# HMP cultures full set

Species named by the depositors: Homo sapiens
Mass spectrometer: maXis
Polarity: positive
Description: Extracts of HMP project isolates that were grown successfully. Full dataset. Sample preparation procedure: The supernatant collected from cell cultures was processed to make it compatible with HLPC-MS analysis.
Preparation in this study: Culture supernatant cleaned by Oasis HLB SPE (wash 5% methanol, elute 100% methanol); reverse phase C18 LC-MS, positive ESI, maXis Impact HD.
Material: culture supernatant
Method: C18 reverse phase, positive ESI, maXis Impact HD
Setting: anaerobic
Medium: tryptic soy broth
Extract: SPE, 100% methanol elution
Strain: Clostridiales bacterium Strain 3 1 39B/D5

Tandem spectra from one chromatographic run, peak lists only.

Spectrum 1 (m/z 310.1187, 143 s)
strong (>30%): 104.037 244.129 120.062 84.067 130.031 251.085
medium (5-30%): 86.083 279.072 244.093 217.100 116.053 245.094 129.083 206.067 147.090 130.068 84.030 199.083

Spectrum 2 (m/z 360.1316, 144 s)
strong (>30%): 229.114 360.131
medium (5-30%): 104.034 229.060 230.117 200.103 217.096 201.070 86.081 245.085 120.059
weak (<5%): 181.065 228.095 263.092 116.050 132.080 213.087

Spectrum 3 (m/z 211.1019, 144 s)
strong (>30%): 211.102
medium (5-30%): 154.043 86.079 183.112 98.040 138.100
weak (<5%): 114.068 155.123 155.046 153.035 184.118 194.080 87.082 127.061 137.041 167.120 139.105 126.054

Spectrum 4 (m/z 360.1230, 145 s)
strong (>30%): 229.109 360.123
medium (5-30%): 217.090 104.031 86.079 120.057 201.065 230.110 245.078 116.047 263.088 229.055
weak (<5%): 213.082 200.099 110.050 84.027 244.119 129.075

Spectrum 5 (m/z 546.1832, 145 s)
strong (>30%): 286.119 376.112 261.071 136.048
medium (5-30%): 233.082 183.113 211.102 215.096 287.122 235.097 377.115 268.112 116.047 143.089 86.079 189.086 427.171 279.079

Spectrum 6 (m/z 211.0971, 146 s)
strong (>30%): 211.097
medium (5-30%): 154.039 86.077 183.108 138.097 98.037
weak (<5%): 114.064 155.119 155.044 194.078 97.044 166.087 184.111 87.076 209.088 114.028 153.031

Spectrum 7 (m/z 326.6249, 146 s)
strong (>30%): 244.069 185.119 86.075
medium (5-30%): 169.092 147.040 213.107 227.046 197.080 130.017 310.136 245.072 84.023 191.100
weak (<5%): 186.122 211.093 115.058 183.104 198.080

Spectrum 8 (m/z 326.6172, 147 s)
strong (>30%): 244.063 185.115 86.072
medium (5-30%): 169.088 147.036 213.103 197.075 227.041 310.130 130.014 245.066 84.021
weak (<5%): 191.094 186.118 211.087 115.055 311.132 87.076

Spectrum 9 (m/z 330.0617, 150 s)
strong (>30%): 245.032 217.060 120.039 143.068 268.074
medium (5-30%): 148.009 171.054 86.067 227.026 194.058 169.040 141.056 116.030 84.052 84.015 102.021 316.057 218.063

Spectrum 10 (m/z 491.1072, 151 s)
strong (>30%): 229.071
medium (5-30%): 136.026 263.044 230.074 235.059 344.056 120.037 245.039 86.064 213.047
weak (<5%): 217.054 183.083 116.029 227.020 137.029 200.067 374.035 199.035

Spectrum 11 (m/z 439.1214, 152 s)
strong (>30%): 326.081 229.066 211.062 183.078 439.122
medium (5-30%): 86.062 327.086 98.022 212.065 126.004 230.069 120.034
weak (<5%): 215.054 184.080 116.026 308.077 195.038 244.033

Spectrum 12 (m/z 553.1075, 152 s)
strong (>30%): 326.074
medium (5-30%): 229.060 327.076 200.057 228.040 325.053
weak (<5%): 155.054 86.060 230.063 328.078 141.044 183.037

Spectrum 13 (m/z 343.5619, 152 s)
strong (>30%): 229.061 214.042 142.039 169.040
medium (5-30%): 112.040 186.058 127.034 156.031 116.022 120.031 86.060 311.056 155.018 197.023 157.044 230.064 217.046 183.075

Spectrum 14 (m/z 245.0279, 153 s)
strong (>30%): 245.027 154.011 120.031
medium (5-30%): 217.042 86.061 153.002 172.043
weak (<5%): 98.020 121.035 130.996 189.061 155.010 119.023 87.065 125.017 99.023 147.052 218.063

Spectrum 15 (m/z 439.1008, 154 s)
strong (>30%): 211.052 439.101 324.087 183.069 326.066 86.058 229.055
medium (5-30%): 116.020 325.090 212.055 184.072 327.067
weak (<5%): 296.104 98.017 230.058 126.000 342.089

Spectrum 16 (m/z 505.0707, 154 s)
strong (>30%): 229.050
medium (5-30%): 136.013 249.046 230.052 86.056
weak (<5%): 277.028

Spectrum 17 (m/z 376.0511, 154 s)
strong (>30%): 229.050 120.025
medium (5-30%): 376.051 217.034 245.016 230.052
weak (<5%): 86.057 121.028 110.020 103.007 263.020 218.035

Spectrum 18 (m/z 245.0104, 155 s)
strong (>30%): 245.010 120.022 153.999
medium (5-30%): 98.012 217.029 172.029
weak (<5%): 121.025 152.991 155.003 137.004 103.004 125.012 218.031 130.986 111.974

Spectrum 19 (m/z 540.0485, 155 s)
strong (>30%): 215.035 200.043
medium (5-30%): 228.025 86.054 216.038 155.042 183.060 308.047 316.034 211.043 201.046 183.025 141.035 195.019 418.040 537.045
weak (<5%): 409.048 294.040

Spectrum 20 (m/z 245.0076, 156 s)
strong (>30%): 245.008 120.021 153.997
medium (5-30%): 98.011 217.026
weak (<5%): 172.028 121.024 152.990 126.016 218.029 154.997 130.984 137.002 103.003 111.971 148.003 105.018 125.010

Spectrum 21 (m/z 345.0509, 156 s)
strong (>30%): 110.017 251.026 229.042 223.046 178.046
medium (5-30%): 116.013 86.054 183.060 252.027 234.009 165.979 111.019 224.048 230.045 137.997 217.043
weak (<5%): 179.047 83.020

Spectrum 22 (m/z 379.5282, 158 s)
strong (>30%): 217.030 118.030 245.012 344.019 143.050 226.995 268.038 120.023 102.006 171.032 199.013 229.009
medium (5-30%): 84.004 326.018 169.016 183.027 141.035 345.023

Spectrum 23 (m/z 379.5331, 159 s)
strong (>30%): 118.031 217.033 245.017 143.051 344.022 268.041 226.999 102.007 171.033 120.025 229.013
medium (5-30%): 84.005 183.028 199.016 326.021 345.025 169.018 246.016

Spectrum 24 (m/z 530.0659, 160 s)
strong (>30%): 229.055
medium (5-30%): 155.014 127.031 530.065 230.057 302.019 376.058 120.028
weak (<5%): 274.036 86.058 399.030 442.073 284.015 377.061 303.020

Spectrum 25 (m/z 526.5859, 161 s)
strong (>30%): 229.055
medium (5-30%): 155.013 127.031 86.058 376.058 302.017 120.028 230.058 169.061 425.025
weak (<5%): 442.073 217.040 399.030 461.069 284.019 470.068 526.589 274.037

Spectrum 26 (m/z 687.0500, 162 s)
strong (>30%): 229.061 685.087 684.091 218.002
medium (5-30%): 331.041 440.071 216.993 120.031 167.012 359.024 230.062 212.016 288.001 569.074 183.075 217.044 207.028 441.070

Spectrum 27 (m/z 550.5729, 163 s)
strong (>30%): 230.022
medium (5-30%): 136.021 365.073 235.050 155.019 337.089 217.048 231.023 183.076 245.030 263.034 213.002 252.034 120.033 127.035
weak (<5%): 366.076 116.024 133.007

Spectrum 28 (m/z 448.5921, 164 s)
strong (>30%): 116.025 171.083 120.035
medium (5-30%): 199.068 86.062 84.011 342.049 227.013 101.031 217.049 195.036 245.034 117.028 126.006 226.028 343.051 98.021 172.087

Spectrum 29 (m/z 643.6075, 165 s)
strong (>30%): 344.053 583.105
medium (5-30%): 227.018 120.036 216.043 178.067 342.054 345.057 245.034 199.035 86.064 455.095 584.107 217.051 229.032 198.039 307.052 183.082

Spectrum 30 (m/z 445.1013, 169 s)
strong (>30%): 136.031 235.069 383.106 229.081 399.075
medium (5-30%): 217.063 86.068 116.032 245.048 263.055 120.042 286.085 155.029 127.047 384.109 183.088 119.012 236.072

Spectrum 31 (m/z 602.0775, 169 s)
strong (>30%): 217.066 360.079 340.027 116.033 459.063 245.051 167.030 487.050
medium (5-30%): 263.058 460.064 120.042 361.083 341.030 602.078 215.018 229.082 218.069 86.069

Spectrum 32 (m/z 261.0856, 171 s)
strong (>30%): 120.047 261.087 233.098
medium (5-30%): 188.086 86.072 121.048 216.076 114.059 132.043 103.026
weak (<5%): 131.004 234.108 217.078 177.059 170.061 220.044 131.080 119.043

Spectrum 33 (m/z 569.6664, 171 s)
strong (>30%): 358.097 184.022 86.072 245.046 360.089 116.037 229.089 120.047 342.084 132.064 227.039 199.087 217.069 215.078 171.101 211.086 244.061 455.134

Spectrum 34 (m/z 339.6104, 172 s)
strong (>30%): 116.039 212.060
medium (5-30%): 185.057 86.072 325.115 195.039 213.065 117.043 323.072 223.027 167.030 183.039
weak (<5%): 281.111 196.041 308.096 197.054 211.086 158.053

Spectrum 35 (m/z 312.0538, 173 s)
strong (>30%): 312.052 295.031
medium (5-30%): 156.039 129.035 194.046 180.035 194.065 182.049
weak (<5%): 143.035 296.036 146.023 157.045 188.021 222.031 239.056 221.049 267.106 167.028

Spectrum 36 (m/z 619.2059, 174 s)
strong (>30%): 229.098 326.128 583.179 344.099
medium (5-30%): 86.075 266.085 245.064 294.073 213.106 120.051 606.161 217.078 249.062 171.107 281.082 199.060 457.153 357.023

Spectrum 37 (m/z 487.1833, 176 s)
strong (>30%): 215.091 188.101 487.182 374.126 273.098 132.051
medium (5-30%): 245.110 229.083 216.093 375.127 272.100 189.105 105.046 129.042 274.102 117.031
weak (<5%): 246.114 133.055

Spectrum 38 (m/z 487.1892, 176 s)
strong (>30%): 215.094 188.104 273.104 487.190 132.053 374.129
medium (5-30%): 245.112 229.087 216.097 189.106 375.131 274.104 116.046 105.047 120.055 133.054 129.043 146.066

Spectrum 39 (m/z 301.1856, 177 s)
strong (>30%): 301.185 84.063 129.075 147.081
medium (5-30%): 130.060 238.167 284.172
weak (<5%): 283.181 131.063 255.090 142.039 115.035 85.066 186.110 238.057 112.057 148.082 215.079

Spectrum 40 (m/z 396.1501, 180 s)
strong (>30%): 223.109 279.089 251.097
medium (5-30%): 396.151 194.086 350.152 154.098 224.112 269.106 280.092 140.047 236.102
weak (<5%): 378.143 252.102 351.155 195.120 98.045 213.056

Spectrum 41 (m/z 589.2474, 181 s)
strong (>30%): 326.159 236.105 151.027
medium (5-30%): 264.096 219.080 229.121 163.026 327.163 134.004 237.103
weak (<5%): 184.050 265.096 86.083 133.020 230.125 148.090 177.077 220.082

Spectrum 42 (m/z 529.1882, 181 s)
strong (>30%): 227.084 255.075 283.066 130.046
medium (5-30%): 229.121 256.079 228.087 380.103 284.069 131.049
weak (<5%): 158.037 116.053 209.077 381.106 299.058 230.123

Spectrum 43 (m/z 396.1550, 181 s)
strong (>30%): 223.112 279.093 194.088
medium (5-30%): 251.102 154.100 212.089 396.157 229.122 350.153 182.092 353.152 84.068 224.116 154.059 126.037 195.121 185.077 269.108

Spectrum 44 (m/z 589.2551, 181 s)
strong (>30%): 326.163 236.108
medium (5-30%): 264.098 327.167 229.124 151.030 219.083 163.027 184.050 237.110
weak (<5%): 265.102 134.006 86.085 245.078 347.091 319.103 152.014

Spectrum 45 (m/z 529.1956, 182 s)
strong (>30%): 255.077 229.123 227.087 283.069 130.048
medium (5-30%): 380.110 256.080 230.124 116.052 284.072 127.070 86.083 302.110 211.119 228.091 183.130
weak (<5%): 522.227 244.096

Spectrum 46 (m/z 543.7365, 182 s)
strong (>30%): 116.056 229.127
medium (5-30%): 120.041 233.110 86.086 261.106 245.077 218.065 341.146 207.087 326.167 217.108 283.071 365.118 367.161 255.084 120.067 194.095

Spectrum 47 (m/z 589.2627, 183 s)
strong (>30%): 326.167 229.128 236.112 264.101
medium (5-30%): 151.032 219.086 327.170 163.030 215.114 86.085 134.008 245.086 184.052 220.089 237.113 116.056 237.096
weak (<5%): 120.066

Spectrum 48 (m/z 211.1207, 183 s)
strong (>30%): 211.121
medium (5-30%): 138.078 86.087 184.111 154.054 98.047 96.032 114.080
weak (<5%): 155.049 183.127 151.093 167.126 136.080 81.062 124.081 127.074 137.055 166.117

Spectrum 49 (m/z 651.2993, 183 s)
strong (>30%): 244.102
medium (5-30%): 309.147 245.105 147.059 408.205
weak (<5%): 310.148 227.078 86.086 130.035 215.115 229.129 183.131 195.092 326.171 440.204 230.087 169.113 246.106

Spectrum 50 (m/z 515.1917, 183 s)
strong (>30%): 515.192
medium (5-30%): 416.132 319.091 154.104 245.085 417.134
weak (<5%): 263.110 253.127 86.088 171.131 320.093 348.111 120.067 229.127 199.123 194.092 415.148 264.110

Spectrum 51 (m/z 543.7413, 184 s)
strong (>30%): 116.057 229.130 233.115
medium (5-30%): 120.041 261.108 86.086 183.129 234.122 228.075 215.116 217.112 255.085 218.071 533.194 230.131
weak (<5%): 245.080 505.199 337.129

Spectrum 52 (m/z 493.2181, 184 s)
strong (>30%): 279.107 194.099 223.122 376.151
medium (5-30%): 348.158 251.115 493.218 447.216 280.110 215.118 195.102 224.125 154.109 124.064 269.122 138.042 349.159 377.154

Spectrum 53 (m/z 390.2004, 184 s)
strong (>30%): 277.128 188.125 390.200 273.134
medium (5-30%): 132.068 245.141 120.069 278.132 189.127 130.052 86.088 274.137
weak (<5%): 231.128 105.060 246.144 133.071 117.047 144.068

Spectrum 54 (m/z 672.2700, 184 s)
strong (>30%): 326.176 319.110 211.123 234.028 183.131 444.146 252.037 347.101
medium (5-30%): 557.218 116.059 327.181 445.147 212.127 229.132 231.102 146.020 348.106 320.114

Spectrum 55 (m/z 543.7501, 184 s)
strong (>30%): 116.059 229.132 233.117
medium (5-30%): 120.043 261.110 86.087 117.062 230.136 234.121 358.155 223.126 251.117 429.685 120.070
weak (<5%): 215.120 337.135 386.146 289.098

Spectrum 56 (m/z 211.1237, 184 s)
strong (>30%): 211.123
medium (5-30%): 86.088 138.078 183.131 114.077 98.053 156.141 184.120 209.107
weak (<5%): 154.061 118.049 81.028 155.071 192.140 150.044 185.159 155.095 167.042

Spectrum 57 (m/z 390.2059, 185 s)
strong (>30%): 277.131 188.127 390.207 273.136
medium (5-30%): 132.070 245.144 120.070 278.134 189.131 274.140 231.129 86.089
weak (<5%): 217.151 246.145 130.054 131.062 105.061 133.073

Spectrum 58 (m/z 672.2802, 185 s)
strong (>30%): 326.180 319.114 211.126 444.150 252.040 183.134 234.031 347.105
medium (5-30%): 327.182 229.136 557.223 146.021 212.131 320.117 231.102 116.060 445.153 558.231

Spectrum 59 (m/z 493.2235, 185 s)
strong (>30%): 194.102 223.127 279.110
medium (5-30%): 376.153 229.136 493.230 348.163 251.117 195.100 230.140 224.130 116.058 447.222 124.062 154.110 138.045 215.122 244.109

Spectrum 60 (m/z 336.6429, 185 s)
strong (>30%): 116.061
medium (5-30%): 146.023 234.030 319.116 259.093 231.104 221.112 130.050 320.100 252.040 176.099 86.078 183.127 128.040 164.035 117.060 147.026 181.122
